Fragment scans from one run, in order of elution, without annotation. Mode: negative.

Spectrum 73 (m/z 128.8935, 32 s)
strong (>30%): 126.9053

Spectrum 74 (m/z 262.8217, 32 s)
strong (>30%): 126.9052 218.8318
medium (5-30%): 220.8299

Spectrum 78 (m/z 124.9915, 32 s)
strong (>30%): 106.9810 124.9921

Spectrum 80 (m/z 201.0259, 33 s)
strong (>30%): 113.0456 157.0366
medium (5-30%): 158.0368

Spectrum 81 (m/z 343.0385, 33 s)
strong (>30%): 201.0253
medium (5-30%): 126.9056 159.0315 180.8273 182.8244 202.0263 217.7719 220.8266 234.9671 242.8328

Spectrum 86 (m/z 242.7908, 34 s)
strong (>30%): 149.0722 161.0122 242.7907

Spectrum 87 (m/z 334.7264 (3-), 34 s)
strong (>30%): 126.9052 334.7265
medium (5-30%): 180.8270 277.6550 332.7272
weak (<5%): 146.8501 182.8259 201.0260 275.0627

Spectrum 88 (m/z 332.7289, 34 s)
strong (>30%): 126.9055
medium (5-30%): 332.7301

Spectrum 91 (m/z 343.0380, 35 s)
strong (>30%): 201.0258
medium (5-30%): 126.9060 157.0336 178.9788 180.8270 202.0279 215.7728 217.7710
weak (<5%): 182.8246

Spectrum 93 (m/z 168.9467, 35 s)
strong (>30%): 168.9475

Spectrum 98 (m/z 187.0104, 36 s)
strong (>30%): 115.0252 126.9094 143.0210

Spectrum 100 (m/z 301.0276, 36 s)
strong (>30%): 126.9056 136.8777 157.0355 159.0145 160.0179 201.0260
medium (5-30%): 141.0086

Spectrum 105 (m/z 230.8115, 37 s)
strong (>30%): 126.9052 230.8134

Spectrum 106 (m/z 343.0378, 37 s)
strong (>30%): 126.9053 201.0254
medium (5-30%): 157.0364 202.0253 215.7724 217.7700

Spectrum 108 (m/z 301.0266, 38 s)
strong (>30%): 126.9055 159.0153 201.0258
medium (5-30%): 221.8760

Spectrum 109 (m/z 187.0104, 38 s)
strong (>30%): 126.9057 141.0063

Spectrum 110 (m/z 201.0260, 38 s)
strong (>30%): 113.0468 157.0359
medium (5-30%): 118.9157 158.0329

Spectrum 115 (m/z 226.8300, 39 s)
strong (>30%): 100.9264 226.8303

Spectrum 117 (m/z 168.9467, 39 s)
strong (>30%): 168.9458

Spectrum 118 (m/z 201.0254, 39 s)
strong (>30%): 157.0367
medium (5-30%): 113.0465 158.0372

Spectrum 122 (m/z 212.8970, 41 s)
strong (>30%): 134.9826

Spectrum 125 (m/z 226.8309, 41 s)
strong (>30%): 226.8299
medium (5-30%): 100.9245 126.9092

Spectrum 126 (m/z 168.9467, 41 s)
strong (>30%): 168.9457

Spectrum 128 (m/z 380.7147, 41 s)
strong (>30%): 126.9052
medium (5-30%): 380.7152

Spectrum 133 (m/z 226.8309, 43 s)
strong (>30%): 226.8320

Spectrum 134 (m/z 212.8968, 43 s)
strong (>30%): 212.8949

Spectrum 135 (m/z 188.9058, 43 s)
strong (>30%): 126.9053

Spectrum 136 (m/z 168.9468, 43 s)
strong (>30%): 168.9476

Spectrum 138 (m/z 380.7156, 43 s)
strong (>30%): 126.9053
medium (5-30%): 380.7145

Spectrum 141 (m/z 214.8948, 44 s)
strong (>30%): 174.9902

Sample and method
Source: Asparagopsis taxiformis
Mass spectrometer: Bruker timsTOF
Time: Fall
Extract: crude extract
Sampling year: 2022
Material: gametophyte thalli
Sample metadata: month: 10
Study: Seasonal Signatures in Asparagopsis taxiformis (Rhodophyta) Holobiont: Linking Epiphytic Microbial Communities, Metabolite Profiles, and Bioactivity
